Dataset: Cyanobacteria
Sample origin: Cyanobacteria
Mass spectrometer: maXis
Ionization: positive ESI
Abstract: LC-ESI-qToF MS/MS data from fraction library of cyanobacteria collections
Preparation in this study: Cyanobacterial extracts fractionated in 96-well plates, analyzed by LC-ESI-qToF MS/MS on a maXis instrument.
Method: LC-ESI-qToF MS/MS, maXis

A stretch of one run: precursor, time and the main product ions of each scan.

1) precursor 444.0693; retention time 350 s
Large [> 10 %]	232.029 / 366.112 / 420.010 / 422.007 / 424.004 / 424.039 / 426.041 / 442.073 / 444.071
Small [≤ 10 %]	236.060 / 364.098 / 367.117 / 368.111 / 378.097 / 410.125 / 411.124 / 421.011 / 423.010 / 425.015 / 425.034 / 427.037 / 428.044

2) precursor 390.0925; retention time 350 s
Large [> 10 %]	314.133 / 316.142 / 317.149 / 318.140 / 352.111 / 353.121 / 354.116 / 388.092 / 390.093
Small [≤ 10 %]	95.048 / 131.083 / 148.995 / 149.021 / 196.037 / 259.073 / 261.082 / 309.213 / 315.127 / 318.066 / 332.129 / 335.051 / 349.192 / 350.104 / 351.135 / 355.131 / 367.709 / 375.080 / 387.073 / 388.237 / 388.404

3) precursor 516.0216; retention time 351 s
Large [> 10 %]	148.963 / 192.144 / 448.120 / 455.056 / 478.047 / 479.054 / 480.048 / 480.109 / 481.048 / 482.041 / 483.040 / 513.968 / 514.020 / 516.022
Small [≤ 10 %]	158.056 / 184.125 / 194.050 / 231.880 / 245.067 / 262.035 / 266.104 / 321.048 / 364.365 / 389.100 / 405.167 / 436.967 / 438.045 / 442.064 / 445.086 / 446.100 / 450.069 / 457.062 / 475.999 / 480.528 / 480.847 / 513.189

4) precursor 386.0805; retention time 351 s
Large [> 10 %]	131.081 / 179.832 / 236.908 / 265.121 / 265.893 / 314.126 / 316.141 / 317.145 / 318.135 / 330.144 / 333.112 / 351.164 / 352.117 / 352.160 / 359.304 / 369.111 / 383.266 / 383.312 / 384.099 / 386.080
Small [≤ 10 %]	156.103 / 162.973 / 173.103 / 237.043 / 309.178 / 338.210 / 350.108 / 351.112 / 354.146 / 383.959 / 384.055

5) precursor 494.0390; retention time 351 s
Large [> 10 %]	95.052 / 103.052 / 139.030 / 140.036 / 141.069 / 175.007 / 193.015 / 194.027 / 195.016 / 225.043 / 234.046 / 236.041 / 271.046 / 293.055 / 329.030 / 402.969 / 460.018 / 461.017 / 462.015 / 463.018 / 464.011 / 466.006 / 492.044 / 494.040
Small [≤ 10 %]	107.051 / 120.080 / 134.985 / 173.004 / 229.073 / 241.040 / 365.143 / 366.993 / 372.952 / 400.973 / 404.985 / 406.967

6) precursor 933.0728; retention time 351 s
Large [> 10 %]	442.071 / 444.068 / 474.016 / 476.014 / 478.048 / 479.050 / 480.045 / 481.048 / 482.046
Small [≤ 10 %]	406.091 / 408.091 / 446.070 / 475.022 / 477.016 / 483.052 / 484.045

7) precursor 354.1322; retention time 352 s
Large [> 10 %]	352.122 / 354.132
Small [≤ 10 %]	98.977 / 126.942 / 191.954 / 201.176 / 219.070 / 234.857 / 251.076 / 276.902 / 277.203 / 305.365 / 318.158 / 318.191 / 319.166 / 337.208

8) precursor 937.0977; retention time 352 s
Large [> 10 %]	406.095 / 442.073 / 444.068 / 446.093 / 448.098 / 474.020 / 476.016 / 478.047 / 479.050 / 480.044 / 481.049 / 482.042 / 483.044 / 484.044 / 514.019 / 516.020 / 517.019
Small [≤ 10 %]	407.099 / 408.099 / 409.097 / 410.130 / 411.100 / 412.119 / 443.070 / 445.073 / 447.112 / 450.101 / 477.020 / 481.283 / 485.047 / 486.042 / 518.018 / 519.026

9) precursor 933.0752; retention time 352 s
Large [> 10 %]	406.092 / 442.070 / 444.071 / 474.018 / 476.014 / 478.047 / 479.051 / 480.046 / 481.047 / 482.045 / 514.019
Small [≤ 10 %]	407.097 / 408.099 / 410.128 / 440.059 / 446.093 / 447.098 / 477.008 / 483.050 / 484.043 / 510.003 / 511.991 / 516.024

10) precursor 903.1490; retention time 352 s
Large [> 10 %]	410.124 / 412.121 / 442.071 / 444.073 / 446.098 / 448.099 / 449.102 / 450.096 / 476.016 / 478.046 / 479.048 / 480.045 / 481.049 / 482.042 / 484.049
Small [≤ 10 %]	406.096 / 408.096 / 411.130 / 442.114 / 443.074 / 445.085 / 445.137 / 447.109 / 474.019 / 477.015 / 483.046

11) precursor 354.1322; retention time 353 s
Large [> 10 %]	352.122 / 354.132
Small [≤ 10 %]	117.069 / 131.085 / 152.167 / 167.952 / 171.103 / 189.987 / 190.897 / 195.177 / 197.167 / 213.180 / 218.154 / 223.127 / 235.886 / 258.279 / 259.022 / 263.846 / 273.153 / 279.135 / 308.094 / 313.319 / 314.965 / 315.997 / 318.166 / 319.157 / 331.197 / 349.890 / 352.211 / 352.269

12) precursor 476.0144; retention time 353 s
Large [> 10 %]	95.054 / 115.941 / 129.083 / 148.999 / 155.088 / 157.062 / 160.115 / 195.030 / 199.142 / 245.135 / 249.995 / 270.030 / 272.098 / 296.125 / 332.118 / 336.974 / 337.160 / 337.204 / 343.744 / 368.896 / 392.146 / 397.059 / 402.251 / 403.194 / 406.092 / 407.104 / 408.077 / 408.124 / 433.143 / 442.065 / 444.069 / 457.036 / 473.114 / 473.357 / 474.017 / 476.014

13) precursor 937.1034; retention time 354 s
Large [> 10 %]	406.097 / 408.100 / 410.129 / 442.073 / 444.072 / 445.090 / 446.101 / 447.100 / 448.094 / 449.097 / 474.017 / 476.013 / 477.020 / 478.047 / 479.050 / 480.045 / 481.052 / 482.043 / 483.045 / 484.045 / 509.994 / 511.990 / 514.026 / 516.019 / 518.023 / 520.021
Small [≤ 10 %]	159.081 / 221.077 / 283.110 / 371.159 / 416.039 / 448.158 / 479.005 / 484.094 / 513.350 / 517.029

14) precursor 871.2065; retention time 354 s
Large [> 10 %]	410.126 / 411.128 / 412.125 / 444.087 / 446.101 / 447.103 / 448.099 / 449.100 / 450.095
Small [≤ 10 %]	414.117 / 445.090 / 451.097 / 452.098

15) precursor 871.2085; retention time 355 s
Large [> 10 %]	410.125 / 411.130 / 412.123 / 444.085 / 446.100 / 447.105 / 448.099 / 449.101 / 450.098
Small [≤ 10 %]	413.122 / 414.115 / 445.092 / 451.098

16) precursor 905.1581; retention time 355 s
Large [> 10 %]	408.087 / 410.126 / 411.126 / 412.120 / 413.132 / 414.120 / 442.071 / 443.065 / 444.082 / 446.098 / 447.101 / 448.098 / 449.104 / 450.099 / 478.044 / 479.047 / 480.049 / 481.058 / 482.047 / 483.059 / 484.052 / 485.048
Small [≤ 10 %]	194.938 / 299.023 / 304.152 / 308.244 / 328.811 / 376.091 / 409.106 / 414.696 / 417.725 / 447.008 / 452.098 / 476.018 / 479.285 / 511.976

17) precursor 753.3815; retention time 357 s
Large [> 10 %]	409.204 / 654.316 / 655.314 / 711.958 / 753.383
Small [≤ 10 %]	203.102 / 249.131 / 268.088 / 294.142 / 317.197 / 335.211 / 335.255 / 367.159 / 369.168 / 384.072 / 386.079 / 393.076 / 423.067 / 423.812 / 425.042 / 444.085 / 446.088 / 448.105 / 449.136 / 468.872 / 478.062 / 483.215 / 500.410 / 509.286 / 539.148 / 546.321 / 639.272 / 640.257 / 689.182 / 710.049 / 712.960

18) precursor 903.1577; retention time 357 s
Large [> 10 %]	408.114 / 410.128 / 412.121 / 414.123 / 440.056 / 442.072 / 443.076 / 444.073 / 446.098 / 447.103 / 448.096 / 449.102 / 450.095 / 474.016 / 476.028 / 478.046 / 480.047 / 481.047 / 482.046 / 483.046 / 484.057
Small [≤ 10 %]	126.946 / 161.103 / 374.144 / 376.179 / 407.124 / 411.129 / 437.199 / 443.124 / 444.160 / 445.069 / 446.144 / 451.088 / 692.148 / 800.334 / 887.445

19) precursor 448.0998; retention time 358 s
Large [> 10 %]	410.126 / 412.124 / 446.099 / 448.098
Small [≤ 10 %]	411.130 / 413.128 / 414.119 / 445.076

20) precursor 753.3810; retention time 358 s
Large [> 10 %]	113.017 / 331.193 / 367.178 / 386.067 / 388.085 / 479.011 / 480.030 / 531.784 / 579.154 / 639.276 / 654.306 / 675.985 / 694.710 / 711.966 / 713.953 / 751.471 / 753.382
Small [≤ 10 %]	129.985 / 138.052 / 146.103 / 155.986 / 167.066 / 249.923 / 262.922 / 299.129 / 313.148 / 337.110 / 345.074 / 350.889 / 390.078 / 410.197 / 460.874 / 483.221 / 513.715 / 664.988 / 713.622

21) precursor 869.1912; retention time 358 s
Large [> 10 %]	410.124 / 411.130 / 412.126 / 442.071 / 443.072 / 444.067 / 445.070 / 446.096 / 447.102 / 448.098 / 449.104 / 450.092
Small [≤ 10 %]	162.065 / 186.066 / 246.109 / 311.927 / 327.920 / 371.197 / 373.240 / 401.206 / 411.190 / 414.135 / 419.182 / 419.264 / 422.040 / 422.089 / 447.322 / 447.911 / 451.098 / 452.108 / 474.016 / 582.281 / 623.156 / 727.797 / 732.093 / 742.041

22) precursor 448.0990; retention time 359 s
Large [> 10 %]	191.003 / 232.029 / 262.028 / 360.972 / 377.999 / 410.124 / 411.135 / 412.122 / 420.008 / 445.076 / 446.071 / 448.098
Small [≤ 10 %]	103.079 / 119.047 / 122.940 / 127.030 / 128.072 / 132.964 / 153.045 / 155.025 / 158.966 / 175.002 / 190.020 / 226.057 / 261.022 / 271.052 / 277.973 / 285.069 / 290.934 / 297.000 / 320.057 / 332.976 / 362.154 / 365.142 / 371.162 / 413.128

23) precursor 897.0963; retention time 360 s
Large [> 10 %]	442.071 / 443.073 / 444.069 / 445.072 / 446.069 / 474.018 / 475.019 / 476.012 / 477.018 / 478.010 / 479.017 / 480.045
Small [≤ 10 %]	447.066 / 448.088 / 480.016

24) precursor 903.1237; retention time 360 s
Large [> 10 %]	190.999 / 232.029 / 263.032 / 442.069 / 444.070 / 445.068 / 446.070 / 447.073 / 448.056 / 452.034 / 454.033 / 476.014 / 477.014 / 478.015 / 479.016 / 480.004 / 480.041 / 481.011 / 481.048 / 482.041 / 483.087 / 484.083
Small [≤ 10 %]	139.029 / 185.098 / 190.924 / 292.932 / 392.460 / 443.075 / 448.068 / 448.092 / 449.089 / 450.092 / 475.015 / 483.037 / 484.046 / 538.109

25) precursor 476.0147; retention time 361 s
Large [> 10 %]	474.019 / 476.016
Small [≤ 10 %]	442.071

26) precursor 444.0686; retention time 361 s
Large [> 10 %]	442.073 / 444.068
Small [≤ 10 %]	190.086 / 383.159 / 441.046

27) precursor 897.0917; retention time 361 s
Large [> 10 %]	442.070 / 443.076 / 444.068 / 445.069 / 446.067 / 474.017 / 475.021 / 476.014 / 477.017 / 478.011 / 479.015 / 480.009
Small [≤ 10 %]	447.068

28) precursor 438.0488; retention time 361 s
Large [> 10 %]	105.067 / 115.034 / 117.071 / 127.033 / 127.982 / 131.085 / 141.045 / 151.072 / 155.041 / 157.037 / 165.009 / 171.116 / 177.018 / 183.175 / 184.971 / 191.034 / 224.995 / 230.026 / 232.023 / 274.039 / 279.046 / 287.119 / 307.064 / 334.156 / 345.046 / 358.063 / 364.069 / 380.007 / 381.006 / 396.037 / 400.084 / 410.037 / 412.020 / 436.051 / 436.133 / 438.048

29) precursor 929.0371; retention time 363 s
Large [> 10 %]	474.017 / 475.021 / 476.014 / 477.018 / 478.012 / 479.014
Small [≤ 10 %]	480.011

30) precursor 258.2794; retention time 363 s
Large [> 10 %]	256.298 / 258.277
Small [≤ 10 %]	140.915 / 141.973 / 185.033 / 192.089 / 201.088 / 203.145 / 204.879 / 215.044 / 215.076 / 221.021 / 229.076 / 230.083 / 256.255

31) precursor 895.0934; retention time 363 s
Large [> 10 %]	442.069 / 443.077 / 444.067 / 445.072 / 474.017 / 475.019 / 476.014 / 477.016 / 478.011
Small [≤ 10 %]	446.068 / 479.016

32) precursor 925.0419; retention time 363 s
Large [> 10 %]	474.017 / 475.019 / 476.014 / 477.015 / 478.011 / 922.008 / 923.013

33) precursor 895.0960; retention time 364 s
Large [> 10 %]	442.069 / 443.075 / 444.067 / 446.073 / 474.015 / 475.019 / 476.013 / 477.013 / 478.012
Small [≤ 10 %]	191.005 / 445.070 / 479.012 / 480.003

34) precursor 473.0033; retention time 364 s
Large [> 10 %]	127.026 / 131.005 / 155.031 / 164.001 / 175.044 / 185.846 / 197.112 / 210.042 / 211.041 / 226.065 / 276.091 / 287.072 / 301.962 / 309.017 / 320.168 / 327.967 / 359.145 / 361.022 / 389.171 / 398.707 / 407.224 / 429.762 / 435.005 / 438.041 / 443.477 / 449.250 / 454.041 / 460.959 / 471.008 / 473.007

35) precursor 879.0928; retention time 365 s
Large [> 10 %]	424.074 / 426.071 / 474.017 / 475.018 / 476.013 / 477.017 / 478.011 / 479.012
Small [≤ 10 %]	388.095 / 390.093 / 425.077 / 427.075 / 428.067 / 480.006 / 481.011

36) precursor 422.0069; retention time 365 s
Large [> 10 %]	121.064 / 125.966 / 156.060 / 157.041 / 159.039 / 162.098 / 192.018 / 198.067 / 200.042 / 234.043 / 257.072 / 258.076 / 293.045 / 330.028 / 330.104 / 331.022 / 352.123 / 388.098 / 389.102 / 390.093 / 392.075 / 392.106 / 419.753 / 420.040
Small [≤ 10 %]	105.070 / 122.977 / 158.044 / 223.071 / 242.900 / 295.069 / 298.892 / 307.807 / 329.024 / 333.017 / 344.084 / 375.855

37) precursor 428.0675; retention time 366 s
Large [> 10 %]	390.094 / 391.093 / 392.091 / 425.082 / 426.071 / 428.067
Small [≤ 10 %]	323.009 / 388.094 / 389.098

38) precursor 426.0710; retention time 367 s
Large [> 10 %]	388.097 / 390.094 / 424.037 / 424.074 / 426.070
Small [≤ 10 %]	157.042 / 159.040 / 198.066 / 297.075 / 352.121 / 389.100 / 391.094 / 392.087 / 393.095 / 394.080 / 407.092 / 423.045

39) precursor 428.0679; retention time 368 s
Large [> 10 %]	390.094 / 392.091 / 425.043 / 425.073 / 426.071 / 428.068
Small [≤ 10 %]	159.038 / 160.046 / 388.093 / 389.097 / 391.092 / 391.148 / 393.095 / 394.086

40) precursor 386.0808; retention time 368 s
Large [> 10 %]	386.078
Small [≤ 10 %]	108.962 / 110.959 / 139.974 / 176.033 / 191.084 / 239.106 / 288.939 / 301.140 / 305.921 / 311.242 / 318.141 / 325.216 / 350.094 / 352.119 / 363.082 / 366.203 / 383.218 / 384.068 / 384.301
